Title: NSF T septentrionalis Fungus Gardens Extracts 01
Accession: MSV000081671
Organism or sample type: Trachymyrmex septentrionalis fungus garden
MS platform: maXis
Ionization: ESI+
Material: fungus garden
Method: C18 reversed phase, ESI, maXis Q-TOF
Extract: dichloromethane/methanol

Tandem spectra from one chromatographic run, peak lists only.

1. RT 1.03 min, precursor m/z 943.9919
943.9925; 100 / 667.9600; 14 / 830.7646; 13 / 272.0208; 12 /
736.9991; 11 / 405.9913; 11 / 689.2076; 10 / 712.9223; 9 /
675.4099; 9 / 726.3017; 8 / 752.3647; 8 / 768.9088; 8 /
798.7673; 8 / 822.8528; 8 / 665.7901; 7 / 787.7151; 7 /
790.0187; 7 / 623.1528; 7 / 771.7866; 6 / 874.9503; 6 /
666.7098; 5 / 929.1168; 4 / 758.8341; 3

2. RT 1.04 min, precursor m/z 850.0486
807.9957; 100 / 808.9966; 22 / 589.4032; 11 / 679.6974; 11 /
516.9335; 10 / 638.8333; 9 / 360.9704; 9 / 434.9545; 9 /
615.9997; 9 / 656.9802; 9 / 623.3872; 8 / 625.8782; 8 /
510.0298; 8 / 690.8548; 7 / 627.0005; 7 / 697.3401; 7 /
732.9178; 7 / 503.8757; 7 / 800.7943; 7 / 683.9464; 6 /
687.0568; 6 / 809.1351; 5

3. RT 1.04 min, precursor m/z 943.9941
943.9988; 100 / 680.9150; 16 / 452.6535; 14 / 778.6809; 12 /
602.9926; 12 / 787.4168; 11 / 416.4227; 11 / 510.8669; 11 /
454.7931; 11 / 763.3901; 9 / 783.2740; 9 / 686.8192; 7 /
788.8262; 6 / 607.7880; 6 / 667.2980; 6 / 433.0152; 5 /
672.7408; 5 / 478.4288; 4

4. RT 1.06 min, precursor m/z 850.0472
808.0048; 100 / 626.1911; 15 / 576.6494; 15 / 484.3986; 15 /
690.0349; 13 / 598.9435; 11 / 808.9991; 11 / 707.7474; 11 /
530.8535; 11 / 707.9367; 10 / 640.8437; 9 / 617.8683; 9 /
311.0345; 8 / 810.0645; 8 / 514.7905; 8 / 216.1189; 8 /
710.8038; 7 / 742.5885; 7 / 562.0178; 7 / 639.9231; 7 /
590.4255; 7 / 810.0084; 7 / 666.7118; 6 / 632.5941; 6 /
776.7991; 6 / 313.1187; 5 / 461.9641; 5 / 514.1221; 5

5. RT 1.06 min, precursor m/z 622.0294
622.0314; 100 / 558.0240; 20 / 477.9942; 16 / 495.4332; 13 /
540.0117; 13 / 400.9752; 12 / 426.9491; 12 / 425.0606; 11 /
581.2974; 10 / 565.1498; 8 / 393.3114; 7 / 552.8637; 7 /
394.8630; 6 / 414.2621; 5 / 398.9986; 5 / 486.7889; 5 /
530.1163; 5 / 506.9197; 5 / 459.0363; 5 / 497.3467; 5 /
435.9794; 5 / 568.0031; 4 / 532.8251; 3 / 568.9108; 3

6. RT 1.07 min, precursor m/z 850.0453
808.0004; 100 / 809.0073; 32 / 810.0060; 23 / 704.0681; 23 /
490.5929; 15 / 539.9299; 15 / 594.0483; 14 / 487.4795; 13 /
368.7171; 13 / 763.0647; 12 / 808.2416; 11 / 317.1677; 11 /
587.4532; 11 / 619.9545; 10 / 551.0719; 10 / 543.1890; 10 /
714.9655; 10 / 583.9787; 9 / 628.7460; 9 / 581.0671; 9 /
553.0763; 8 / 621.8764; 8 / 626.0898; 8 / 606.4332; 8 /
519.9717; 8 / 575.3229; 8 / 680.8013; 7 / 675.9610; 7

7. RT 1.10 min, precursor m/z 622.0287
622.0318; 100 / 540.0219; 14 / 482.9330; 9 / 406.0641; 9 /
477.9820; 9 / 558.0116; 8 / 541.2602; 8 / 263.0938; 7 /
513.0421; 7 / 558.0584; 7 / 371.1656; 6 / 510.1313; 6 /
323.0686; 6 / 337.1042; 5 / 346.0288; 5 / 591.8467; 5 /
327.0027; 5 / 413.9914; 5 / 333.9478; 5 / 228.9139; 5 /
503.0708; 5 / 329.9628; 5 / 370.0070; 5 / 264.9734; 5 /
362.2783; 5 / 419.9587; 5 / 473.0391; 4 / 513.9319; 4

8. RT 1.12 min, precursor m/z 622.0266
622.0294; 100 / 455.9902; 14 / 435.9299; 10 / 433.4504; 9 /
465.8362; 8 / 493.2256; 7 / 265.0383; 6 / 558.8133; 6 /
358.1370; 6 / 339.1370; 6 / 360.1506; 6 / 527.2026; 6 /
246.9271; 6 / 408.8516; 6 / 331.8747; 6 / 411.0078; 6 /
524.2635; 6 / 331.9495; 5 / 238.9376; 5 / 337.1969; 5 /
475.9890; 5 / 456.9883; 4 / 559.0323; 4 / 608.9692; 4 /
478.9693; 4 / 477.9900; 3 / 343.0305; 3 / 475.0011; 3

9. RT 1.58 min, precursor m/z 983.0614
922.0101; 100 / 923.0160; 13 / 827.1971; 12 / 344.1665; 11 /
660.9146; 11 / 631.8557; 11 / 674.3618; 9 / 723.3892; 8 /
944.0012; 8 / 299.0697; 7 / 921.9197; 7 / 923.0706; 7 /
774.8391; 6 / 645.0297; 6 / 922.1710; 6 / 823.0193; 6 /
681.8986; 6 / 834.0480; 6 / 669.9162; 5 / 767.5012; 5 /
550.8616; 5 / 893.0217; 5 / 342.8637; 5 / 514.7726; 5 /
809.9188; 5 / 771.0787; 5 / 840.8419; 4 / 749.8776; 4

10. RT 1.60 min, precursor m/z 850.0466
808.0090; 100 / 187.0624; 13 / 809.0073; 11 / 563.6299; 10 /
350.0991; 10 / 557.3711; 10 / 675.9738; 9 / 404.9422; 9 /
448.8575; 8 / 809.6857; 8 / 643.6390; 8 / 562.8221; 8 /
687.2306; 8 / 704.7773; 7 / 343.9804; 7 / 673.9700; 7 /
558.9390; 6 / 621.2690; 6 / 583.7181; 6 / 690.9690; 6 /
625.0235; 6 / 810.0065; 6 / 578.8022; 5 / 695.9729; 5 /
554.4639; 5 / 657.9910; 5 / 696.8929; 5 / 735.8804; 5

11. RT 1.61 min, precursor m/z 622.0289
622.0257; 100 / 540.0060; 26 / 341.9875; 8 / 491.0634; 8 /
492.8401; 8 / 495.9981; 7 / 331.9478; 7 / 346.8086; 6 /
529.8120; 6 / 385.9403; 6 / 564.2705; 6 / 454.1077; 6 /
534.9925; 6 / 450.8046; 5 / 397.9742; 5 / 432.0071; 5 /
329.8687; 4 / 455.9828; 4 / 477.9999; 4 / 478.8704; 4 /
402.0349; 4 / 287.0552; 4 / 338.9814; 3 / 347.8558; 3 /
475.9840; 3

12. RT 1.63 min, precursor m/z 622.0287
622.0292; 100 / 540.0145; 21 / 333.9472; 13 / 369.0950; 11 /
476.8986; 9 / 312.0168; 9 / 392.9492; 9 / 375.0374; 8 /
285.1730; 8 / 347.2884; 8 / 558.0190; 8 / 500.6613; 8 /
433.9300; 8 / 390.0466; 8 / 354.8977; 7 / 471.0813; 7 /
264.9372; 7 / 493.0451; 7 / 457.1418; 6 / 441.9060; 6 /
397.0073; 6 / 337.3766; 5 / 433.9585; 5 / 494.0049; 5 /
535.8014; 5 / 565.7935; 5 / 533.9127; 3

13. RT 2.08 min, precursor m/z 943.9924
943.9942; 100 / 808.7894; 11 / 644.7043; 10 / 396.8219; 9 /
647.3948; 8 / 238.0517; 8 / 624.9996; 8 / 557.1626; 8 /
781.6062; 7 / 811.1584; 7 / 771.8336; 7 / 760.4327; 7 /
693.8871; 6 / 505.0663; 6 / 795.8981; 6 / 535.9403; 6 /
458.2296; 6 / 697.0151; 6 / 704.5393; 5 / 932.2027; 5 /
665.1518; 5 / 549.8655; 4 / 538.1266; 3 / 735.0195; 3

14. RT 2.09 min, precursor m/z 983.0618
922.0118; 100 / 923.0218; 25 / 924.0190; 18 / 295.1718; 13 /
835.0452; 12 / 188.0697; 11 / 708.7651; 11 / 660.8738; 11 /
384.9790; 11 / 835.9274; 11 / 413.2692; 10 / 871.0849; 9 /
319.1531; 9 / 590.7741; 9 / 851.9423; 9 / 732.1036; 8 /
799.9784; 8 / 810.1326; 8 / 658.0565; 6 / 920.1432; 6 /
580.1955; 6 / 740.8403; 5 / 875.1263; 5 / 716.8088; 5 /
976.6652; 5

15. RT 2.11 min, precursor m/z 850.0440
807.9987; 100 / 809.0012; 18 / 689.0746; 11 / 809.9929; 9 /
491.0479; 7 / 572.9556; 7 / 317.1012; 7 / 428.1791; 7 /
508.1405; 7 / 487.9179; 7 / 300.0368; 6 / 175.1431; 6 /
720.1248; 6 / 580.0127; 6 / 595.9889; 6 / 465.9501; 6 /
678.8787; 5 / 634.8208; 5 / 639.8536; 5 / 666.7648; 5 /
635.9487; 5 / 600.7553; 4 / 708.6596; 4 / 707.1345; 4 /
813.4285; 4 / 848.0316; 3 / 809.6171; 3

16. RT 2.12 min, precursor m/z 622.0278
622.0305; 100 / 540.0055; 10 / 602.8958; 9 / 421.0610; 7 /
485.0538; 7 / 487.1946; 7 / 307.0125; 6 / 354.9451; 6 /
519.9171; 6 / 323.0185; 6 / 415.9792; 6 / 541.0022; 6 /
287.0497; 5 / 457.9931; 4 / 426.9267; 4 / 451.9467; 4 /
477.9726; 4 / 380.3196; 4 / 327.8744; 4 / 291.0138; 4 /
338.0510; 4 / 558.0139; 4 / 352.9424; 3 / 378.8075; 3 /
400.0142; 3 / 496.9590; 3 / 456.9676; 2

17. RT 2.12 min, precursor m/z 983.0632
922.0077; 100 / 923.0202; 35 / 693.1503; 11 / 748.8542; 9 /
924.0248; 8 / 605.8730; 8 / 528.0369; 7 / 969.0220; 7 /
621.3315; 7 / 710.8443; 7 / 745.8346; 6 / 276.9366; 6 /
768.0300; 6 / 943.9762; 6 / 722.7347; 5 / 722.7804; 5 /
945.7078; 5 / 668.4182; 5 / 587.8712; 5 / 802.9987; 5 /
881.9444; 4 / 815.0043; 4 / 750.8143; 3 / 816.6816; 3

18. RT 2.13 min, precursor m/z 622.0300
622.0327; 100 / 558.0138; 13 / 475.9867; 12 / 477.9893; 11 /
480.0983; 11 / 415.9699; 10 / 332.9270; 9 / 455.9915; 9 /
540.9800; 9 / 400.0259; 8 / 498.8481; 8 / 341.0273; 8 /
359.0544; 8 / 540.0006; 7 / 314.9161; 7 / 402.7996; 7 /
406.4340; 7 / 423.3411; 7 / 256.8680; 7 / 399.9040; 7 /
302.0821; 6 / 525.0812; 6 / 482.9553; 6 / 547.0894; 6 /
519.7589; 5 / 433.9041; 5 / 539.9661; 5 / 404.8921; 5

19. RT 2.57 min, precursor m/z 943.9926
943.9832; 100 / 468.0438; 19 / 233.0718; 17 / 795.9524; 15 /
467.1267; 15 / 596.0964; 14 / 835.2748; 14 / 283.1451; 12 /
359.1367; 12 / 313.0439; 12 / 279.0859; 12 / 626.8177; 12 /
410.1916; 12 / 779.7188; 11 / 671.5096; 10 / 815.5388; 10 /
472.9856; 10 / 727.0825; 10 / 749.0710; 9 / 669.9934; 9 /
653.9053; 9 / 836.0902; 9 / 907.6298; 9 / 482.7527; 8 /
506.9426; 8 / 934.7801; 8 / 405.0107; 7 / 758.2006; 6

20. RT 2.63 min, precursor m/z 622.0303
622.0314; 100 / 540.0057; 23 / 334.9985; 14 / 343.1781; 12 /
343.0492; 11 / 432.1364; 11 / 413.2461; 11 / 598.0410; 10 /
349.0604; 10 / 323.0542; 10 / 531.9722; 10 / 355.0190; 10 /
248.9818; 9 / 313.1400; 9 / 343.1418; 9 / 325.1638; 8 /
541.0013; 8 / 205.0782; 8 / 352.9516; 8 / 419.0614; 8 /
247.0476; 8 / 303.0644; 8 / 457.9793; 8 / 344.1725; 7 /
448.1702; 7 / 451.1265; 7 / 552.0757; 7 / 555.1602; 7

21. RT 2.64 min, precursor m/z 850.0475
807.9999; 100 / 809.0003; 30 / 635.1106; 11 / 297.1315; 11 /
584.1205; 10 / 580.8152; 10 / 466.0384; 9 / 522.0109; 9 /
450.0737; 9 / 682.9618; 9 / 619.0206; 9 / 638.2229; 8 /
808.6551; 8 / 501.9947; 8 / 449.0226; 7 / 371.1644; 7 /
478.0451; 7 / 831.8725; 7 / 251.1273; 7 / 623.5213; 7 /
640.9305; 7 / 656.8782; 7 / 692.6636; 7 / 703.0653; 6 /
687.7191; 6 / 808.0853; 6 / 687.9914; 6 / 324.0499; 6

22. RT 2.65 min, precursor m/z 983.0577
922.0175; 100 / 923.0078; 31 / 409.1859; 21 / 776.3987; 19 /
449.0083; 18 / 755.9719; 17 / 705.9744; 15 / 301.0710; 14 /
323.0495; 13 / 285.1310; 13 / 764.0683; 13 / 641.1441; 12 /
337.1118; 12 / 311.1797; 12 / 650.0648; 12 / 648.9773; 11 /
539.0437; 11 / 730.8257; 11 / 776.9446; 11 / 566.1118; 10 /
459.0130; 10 / 396.2737; 9 / 452.9721; 9 / 826.2541; 9 /
973.8504; 9 / 444.9107; 9 / 921.9216; 9 / 517.9374; 9

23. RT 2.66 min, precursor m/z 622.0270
622.0273; 100 / 540.0129; 17 / 330.0840; 16 / 353.1580; 15 /
333.0486; 13 / 401.9162; 12 / 602.0090; 12 / 343.0075; 12 /
357.0314; 12 / 319.0129; 10 / 322.0401; 10 / 461.9892; 10 /
479.1604; 9 / 446.9288; 9 / 523.2230; 9 / 287.9441; 9 /
339.0065; 9 / 543.2281; 9 / 361.8305; 8 / 545.2266; 8 /
280.0845; 8 / 325.0250; 8 / 245.0343; 8 / 331.0691; 7 /
396.9402; 7 / 454.2050; 7 / 463.0916; 6 / 351.9492; 6

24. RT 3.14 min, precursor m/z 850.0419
808.0042; 100 / 809.0078; 22 / 463.9553; 14 / 271.1298; 14 /
527.9584; 14 / 522.1418; 13 / 807.7401; 12 / 836.0383; 12 /
585.0333; 12 / 291.0135; 12 / 725.1833; 12 / 311.1591; 12 /
572.5654; 11 / 510.6158; 11 / 552.0604; 11 / 571.8912; 11 /
611.1835; 10 / 808.3559; 10 / 384.9825; 10 / 669.1407; 10 /
522.8837; 10 / 623.0396; 10 / 593.6830; 10 / 747.1589; 10 /
505.1235; 9 / 503.9787; 9 / 564.9451; 9 / 549.1053; 9

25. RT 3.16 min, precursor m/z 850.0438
808.0015; 100 / 809.0089; 28 / 529.0391; 17 / 678.0621; 15 /
626.5963; 14 / 592.5462; 13 / 607.0353; 11 / 687.1620; 11 /
673.0249; 10 / 478.1369; 9 / 779.1449; 9 / 209.1188; 9 /
595.1957; 9 / 307.0578; 9 / 323.1801; 9 / 690.8608; 9 /
714.5436; 9 / 333.1024; 9 / 524.9629; 9 / 709.9050; 8 /
339.1754; 8 / 521.6243; 8 / 325.1511; 8 / 326.1004; 8 /
652.0901; 8 / 496.8639; 7 / 510.2340; 7 / 738.6052; 7

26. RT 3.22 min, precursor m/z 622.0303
622.0334; 100 / 303.0114; 53 / 477.9825; 18 / 224.0638; 15 /
331.9552; 14 / 441.1892; 14 / 457.4631; 14 / 390.1172; 14 /
225.1132; 13 / 481.0258; 13 / 304.0320; 13 / 559.7049; 13 /
508.0371; 12 / 425.1765; 12 / 293.8658; 11 / 219.1388; 11 /
444.0892; 11 / 561.1772; 11 / 319.9310; 10 / 323.2405; 10 /
230.0545; 10 / 179.0325; 10 / 365.0867; 10 / 500.2259; 9 /
276.0816; 9 / 333.0543; 9 / 476.0012; 8 / 281.0034; 8

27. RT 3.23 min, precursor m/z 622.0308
622.0295; 100 / 540.0034; 16 / 303.0122; 12 / 305.0197; 9 /
287.9414; 7 / 409.9995; 7 / 493.2085; 7 / 407.1102; 7 /
295.0639; 7 / 366.0276; 7 / 319.0883; 7 / 297.2067; 6 /
577.2682; 6 / 429.0827; 6 / 288.0772; 6 / 205.0108; 6 /
291.1549; 6 / 365.2013; 6 / 548.9969; 6 / 339.1385; 6 /
481.0329; 5 / 619.2017; 5 / 271.1569; 5 / 341.1180; 5 /
267.1429; 5 / 557.9966; 5 / 565.0953; 5 / 359.1784; 5

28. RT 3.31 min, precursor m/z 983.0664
922.0114; 100 / 923.0096; 27 / 313.1533; 15 / 444.2072; 15 /
648.9215; 13 / 285.1445; 13 / 562.1890; 12 / 283.1939; 12 /
682.2474; 12 / 561.9851; 11 / 688.2499; 11 / 731.9447; 11 /
249.1110; 11 / 271.0147; 11 / 504.1010; 10 / 572.0546; 10 /
656.8210; 10 / 682.1368; 10 / 648.2370; 9 / 802.0060; 9 /
504.0341; 9 / 609.0807; 9 / 602.2094; 9 / 622.0375; 9 /
819.0557; 9 / 923.0596; 9 / 949.1479; 9 / 816.1100; 9

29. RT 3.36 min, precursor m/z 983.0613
922.0038; 100 / 923.0056; 22 / 800.0662; 18 / 606.0195; 17 /
867.2391; 17 / 408.0718; 16 / 503.3127; 15 / 567.1135; 14 /
487.0734; 14 / 586.0573; 14 / 840.3301; 14 / 498.2794; 13 /
598.0063; 13 / 861.2417; 13 / 708.3149; 13 / 549.1606; 12 /
777.6414; 12 / 667.2139; 12 / 606.1561; 12 / 924.9717; 12 /
397.9000; 12 / 623.6701; 12 / 371.1435; 12 / 583.2670; 11 /
777.0098; 11 / 291.0197; 11 / 711.0283; 11 / 829.8337; 11

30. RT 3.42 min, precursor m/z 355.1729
355.1722; 100 / 353.1641; 14 / 243.1402; 14 / 325.1602; 12 /
189.0020; 11 / 299.1120; 11 / 325.2044; 9 / 287.0060; 9 /
175.0542; 8 / 225.0927; 8 / 282.1038; 8 / 296.2092; 8 /
297.1277; 8 / 338.1645; 8 / 199.9650; 8 / 334.1125; 8 /
281.0684; 7 / 292.1535; 7 / 353.0517; 6 / 235.0970; 6 /
254.0709; 6 / 309.0667; 5

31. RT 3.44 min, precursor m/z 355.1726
355.1727; 100 / 343.0632; 10 / 353.1890; 10 / 342.9640; 10 /
269.1071; 8 / 311.1622; 7 / 263.0287; 7 / 276.1143; 7 /
252.1144; 7 / 337.2029; 6 / 259.1289; 6 / 200.1242; 6 /
227.0729; 5 / 213.0492; 5 / 223.0931; 5 / 309.0502; 5 /
268.1199; 5 / 238.0983; 5 / 240.1501; 5 / 243.1602; 5 /
203.0585; 4 / 347.1693; 4 / 253.1382; 4 / 225.1613; 3

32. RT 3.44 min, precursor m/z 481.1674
481.1714; 100 / 317.0815; 25 / 311.0164; 22 / 284.0982; 20 /
239.0413; 19 / 339.1146; 19 / 253.0200; 18 / 384.2168; 17 /
242.9828; 17 / 405.1559; 16 / 401.0755; 16 / 328.0179; 15 /
246.0628; 14 / 408.1654; 13 / 283.1741; 13 / 307.1890; 12 /
245.0993; 12 / 265.1044; 12 / 271.0781; 12 / 395.1960; 12 /
289.1111; 11 / 281.1713; 11 / 252.9964; 11 / 335.9763; 11 /
347.0497; 11 / 344.0374; 10 / 189.0837; 10 / 237.1089; 10

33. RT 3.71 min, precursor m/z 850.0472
808.0037; 100 / 809.0040; 38 / 384.1267; 14 / 626.5400; 14 /
724.7399; 14 / 467.1052; 13 / 614.9736; 13 / 562.5807; 12 /
389.1713; 12 / 343.1564; 12 / 577.1173; 11 / 531.1506; 11 /
689.1836; 11 / 611.1645; 10 / 321.0824; 10 / 477.0779; 10 /
481.0945; 10 / 521.1894; 10 / 523.0443; 10 / 559.0076; 9 /
183.0242; 9 / 333.1661; 9 / 393.1582; 9 / 484.2770; 9 /
773.2962; 9 / 339.0989; 9 / 514.2089; 9 / 349.1198; 9

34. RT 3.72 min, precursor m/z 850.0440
808.0016; 100 / 809.0193; 28 / 595.2199; 15 / 505.0905; 14 /
779.2147; 14 / 810.0244; 13 / 497.1059; 13 / 655.2224; 13 /
401.0450; 12 / 515.0319; 12 / 503.1519; 12 / 574.1791; 12 /
453.2515; 12 / 537.2802; 12 / 355.0201; 11 / 373.4396; 11 /
530.1964; 11 / 625.2071; 11 / 347.1902; 11 / 459.1855; 11 /
669.0449; 11 / 520.2859; 11 / 291.1522; 11 / 527.2895; 11 /
543.3129; 11 / 391.0228; 10 / 675.9853; 10 / 659.1624; 10

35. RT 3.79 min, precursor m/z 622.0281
622.0292; 100 / 539.9991; 30 / 447.2072; 16 / 264.1408; 15 /
429.0545; 14 / 407.0752; 13 / 477.9803; 13 / 348.0976; 13 /
578.1774; 12 / 535.2660; 12 / 569.1632; 12 / 549.3000; 12 /
410.0715; 11 / 269.0958; 11 / 351.9691; 11 / 353.0883; 11 /
371.1672; 11 / 510.1758; 10 / 250.1427; 10 / 249.1139; 10 /
473.1656; 10 / 546.9509; 10 / 220.1035; 10 / 288.0976; 10 /
329.1042; 10 / 359.0683; 10 / 233.1158; 9 / 245.9378; 9

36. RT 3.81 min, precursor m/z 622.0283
622.0239; 100 / 219.0402; 16 / 367.2110; 15 / 438.0413; 14 /
219.1003; 14 / 301.1443; 14 / 446.4862; 14 / 494.0447; 13 /
385.0481; 13 / 485.0941; 13 / 349.1308; 12 / 393.1652; 12 /
193.0839; 11 / 397.2720; 11 / 202.1697; 11 / 192.0713; 11 /
364.0649; 11 / 430.1641; 11 / 527.2541; 11 / 441.0875; 11 /
213.0408; 10 / 278.1852; 10 / 324.0858; 10 / 588.3129; 10 /
435.2619; 10 / 519.9893; 9 / 417.0891; 9 / 237.1179; 9

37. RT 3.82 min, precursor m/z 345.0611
330.0362; 100 / 313.0358; 96 / 345.0624; 52 / 315.0121; 38 /
329.0319; 27 / 314.0385; 22 / 331.0420; 19 / 270.0135; 16 /
285.0555; 14 / 190.0757; 13 / 225.1335; 12 / 187.0761; 11 /
235.1476; 11 / 282.0305; 11 / 279.1518; 10 / 292.1241; 9 /
184.0761; 9 / 229.0506; 9 / 301.0251; 8 / 231.0308; 8 /
257.0557; 7 / 343.1447; 7 / 241.0847; 7 / 273.1805; 7 /
312.0212; 7 / 286.0457; 6 / 215.1085; 6 / 237.0310; 6

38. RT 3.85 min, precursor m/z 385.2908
385.2952; 100 / 247.0998; 22 / 249.0758; 22 / 383.2433; 22 /
215.0291; 22 / 281.1213; 22 / 259.0248; 19 / 206.1329; 18 /
189.1278; 17 / 338.1237; 17 / 281.0470; 14 / 359.2563; 13 /
217.1483; 13 / 383.1983; 13 / 341.2327; 13 / 357.0553; 12 /
287.2025; 11 / 368.0888; 11 / 316.8947; 10 / 286.1786; 9 /
300.0044; 8 / 326.0956; 8 / 383.1308; 6 / 300.3620; 5

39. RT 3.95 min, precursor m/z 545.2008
545.2012; 100 / 365.1212; 94 / 251.1272; 22 / 543.3297; 21 /
315.0258; 21 / 385.1694; 20 / 337.9784; 18 / 358.1971; 18 /
490.2006; 17 / 369.2202; 17 / 335.0492; 17 / 495.2881; 17 /
463.0266; 17 / 230.1588; 17 / 275.1623; 16 / 289.1479; 16 /
307.1645; 16 / 366.1164; 16 / 256.0175; 16 / 362.8865; 16 /
436.0411; 16 / 175.1468; 15 / 201.1286; 15 / 229.2064; 15 /
250.1466; 15 / 422.0511; 15 / 373.9262; 15 / 379.8818; 14

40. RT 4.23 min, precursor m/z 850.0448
808.0003; 100 / 808.9993; 32 / 698.3170; 17 / 675.9975; 16 /
395.1151; 16 / 499.3232; 15 / 748.2742; 15 / 784.1732; 15 /
474.5059; 15 / 395.3363; 14 / 841.0545; 14 / 258.1084; 14 /
231.9818; 14 / 539.0345; 14 / 360.2033; 13 / 669.1971; 13 /
808.0648; 13 / 566.2197; 13 / 610.0208; 13 / 507.1993; 13 /
617.2906; 12 / 725.3312; 12 / 239.1074; 12 / 313.0750; 12 /
776.9847; 12 / 329.1715; 12 / 709.1024; 11 / 787.3671; 11

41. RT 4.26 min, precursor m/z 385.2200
385.2193; 100 / 383.2011; 28 / 369.1760; 23 / 209.1301; 19 /
199.1471; 18 / 191.0372; 17 / 218.1246; 17 / 300.0997; 17 /
285.2142; 16 / 311.1909; 15 / 251.1541; 15 / 175.0780; 15 /
201.1200; 14 / 258.1090; 14 / 359.2142; 13 / 311.1494; 13 /
284.0752; 11 / 331.2221; 11 / 343.0196; 11 / 367.3474; 11 /
305.1245; 10 / 189.1658; 10 / 230.1626; 10 / 288.0398; 10 /
241.1497; 9 / 188.0134; 9 / 359.1270; 9 / 214.9995; 9

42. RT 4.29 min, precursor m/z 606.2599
606.2540; 100 / 309.1659; 13 / 520.2906; 12 / 317.1318; 11 /
381.0652; 10 / 302.1371; 10 / 448.5004; 9 / 342.1837; 9 /
389.2622; 9 / 220.0507; 8 / 403.0623; 8 / 466.1358; 8 /
520.1014; 8 / 363.1221; 8 / 261.1570; 8 / 381.2151; 8 /
391.2261; 8 / 507.0289; 8 / 365.1048; 8 / 168.0927; 8 /
287.9617; 7 / 358.1077; 7 / 445.0609; 7 / 193.0794; 7 /
367.2579; 7 / 490.1256; 7 / 517.2255; 7 / 315.0680; 7

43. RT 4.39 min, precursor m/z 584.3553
184.0745; 100 / 438.2372; 23 / 411.0117; 13 / 401.0369; 13 /
175.1094; 12 / 452.2355; 12 / 296.0982; 12 / 581.3306; 12 /
491.0594; 11 / 205.1607; 11 / 287.1300; 10 / 419.1618; 10 /
406.2479; 10 / 403.0163; 10 / 443.1973; 9 / 293.1967; 9 /
444.2337; 9 / 331.0826; 9 / 515.3195; 9 / 436.2358; 9 /
476.1321; 9 / 481.2342; 9 / 204.1042; 9 / 318.1763; 9 /
357.1670; 9 / 303.1751; 9 / 426.1102; 9 / 281.1339; 9

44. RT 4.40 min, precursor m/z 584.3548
184.0741; 100 / 185.0782; 21 / 292.2010; 16 / 466.2562; 12 /
582.2988; 11 / 566.3417; 9 / 480.9632; 9 / 368.0793; 9 /
385.6638; 9 / 305.1214; 9 / 354.1551; 8 / 482.2654; 8 /
265.1525; 8 / 277.0742; 8 / 412.2047; 7 / 438.2189; 7 /
420.2244; 7 / 494.2703; 7 / 439.2377; 7 / 369.1925; 7 /
357.0778; 7 / 317.0574; 7 / 317.0971; 7 / 327.1119; 7 /
337.1577; 7 / 445.7478; 7 / 304.0077; 7 / 364.2934; 7

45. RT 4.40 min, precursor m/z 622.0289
622.0275; 100 / 540.0253; 18 / 287.0615; 17 / 269.0525; 17 /
477.9857; 16 / 415.9694; 16 / 316.1151; 16 / 520.0338; 15 /
399.1726; 13 / 395.1030; 13 / 291.9352; 12 / 269.1650; 12 /
243.0515; 12 / 229.0951; 12 / 316.0558; 11 / 290.9304; 11 /
191.0121; 11 / 558.0069; 11 / 203.0649; 11 / 482.1707; 11 /
337.1100; 11 / 445.1187; 11 / 300.9784; 11 / 620.3217; 10 /
285.0671; 10 / 257.1614; 10 / 315.1846; 10 / 457.1420; 10

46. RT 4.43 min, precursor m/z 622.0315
622.0354; 100 / 469.1965; 22 / 275.0195; 18 / 439.0308; 17 /
409.2671; 16 / 319.2295; 15 / 348.9507; 15 / 367.1100; 15 /
549.1048; 15 / 393.9648; 14 / 212.9133; 14 / 558.0588; 14 /
317.0625; 14 / 554.2367; 14 / 307.2649; 13 / 295.1195; 13 /
402.8765; 13 / 474.9999; 13 / 605.5261; 13 / 249.1563; 13 /
565.2303; 13 / 406.0723; 13 / 429.0550; 13 / 360.8318; 12 /
339.1199; 12 / 413.9695; 11 / 562.3486; 11 / 437.2068; 11

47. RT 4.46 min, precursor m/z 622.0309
622.0239; 100 / 477.9899; 43 / 619.3195; 34 / 473.1055; 31 /
307.1485; 25 / 262.9920; 24 / 381.9588; 24 / 247.0866; 22 /
343.1537; 21 / 329.1783; 21 / 565.1706; 20 / 487.3148; 19 /
249.1685; 19 / 335.1780; 18 / 619.1754; 18 / 325.0691; 17 /
394.2538; 17 / 337.1901; 16 / 539.0148; 16 / 565.2312; 16 /
365.1393; 15 / 240.1863; 15 / 338.1616; 14 / 326.2159; 14 /
525.1354; 14 / 390.1923; 14 / 515.1778; 13 / 558.0057; 13

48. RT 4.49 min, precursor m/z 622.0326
622.0278; 100 / 540.0070; 35 / 619.3397; 20 / 546.1152; 15 /
449.0937; 12 / 317.0580; 11 / 370.8566; 11 / 189.0524; 11 /
591.2281; 10 / 236.0933; 10 / 480.0833; 9 / 305.2347; 9 /
474.9796; 9 / 439.0485; 9 / 439.6820; 9 / 425.0455; 8 /
359.1513; 8 / 588.2152; 8 / 230.9733; 8 / 412.1420; 8 /
609.5195; 8 / 262.0773; 8 / 389.1982; 8 / 462.1372; 8 /
527.0826; 8 / 521.2795; 7 / 524.6740; 7 / 288.0576; 7

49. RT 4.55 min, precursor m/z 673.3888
673.3930; 100 / 671.3745; 17 / 426.9438; 14 / 405.2407; 13 /
528.9561; 13 / 633.1282; 13 / 217.1901; 13 / 324.1068; 13 /
212.1579; 12 / 641.4521; 12 / 419.9436; 12 / 285.0827; 12 /
439.2250; 11 / 655.2045; 11 / 312.2136; 10 / 423.1453; 10 /
433.0658; 10 / 592.6813; 10 / 527.2111; 10 / 543.7975; 10 /
353.1860; 10 / 287.0465; 9 / 356.0778; 9 / 359.1994; 9 /
420.9668; 9 / 344.0750; 9 / 423.1233; 9 / 229.1455; 8

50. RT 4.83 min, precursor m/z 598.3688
184.0737; 100 / 187.0254; 24 / 466.2487; 23 / 539.3029; 22 /
322.1602; 22 / 491.7582; 21 / 263.1588; 21 / 317.2379; 21 /
399.9826; 21 / 414.9738; 20 / 567.3351; 19 / 455.2747; 19 /
379.2610; 18 / 351.1445; 18 / 373.0086; 18 / 419.0845; 18 /
427.2061; 18 / 581.3144; 18 / 526.2939; 17 / 421.1544; 17 /
257.1240; 16 / 395.2013; 16 / 299.0621; 16 / 482.2483; 16 /
457.0961; 15 / 395.2602; 15 / 485.1320; 15 / 221.1273; 15

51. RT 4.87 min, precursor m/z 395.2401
395.2361; 100 / 349.1263; 29 / 279.1008; 19 / 271.0613; 18 /
207.1041; 17 / 393.2139; 17 / 345.2396; 15 / 242.0702; 14 /
255.1812; 13 / 316.1957; 13 / 277.1454; 13 / 287.0452; 13 /
206.0829; 12 / 281.0714; 12 / 260.1410; 12 / 327.0829; 11 /
273.1897; 10 / 331.1914; 10 / 366.1980; 10 / 330.1475; 9 /
361.1970; 9 / 333.1203; 8 / 339.1418; 7 / 381.1874; 5 /
329.7675; 5
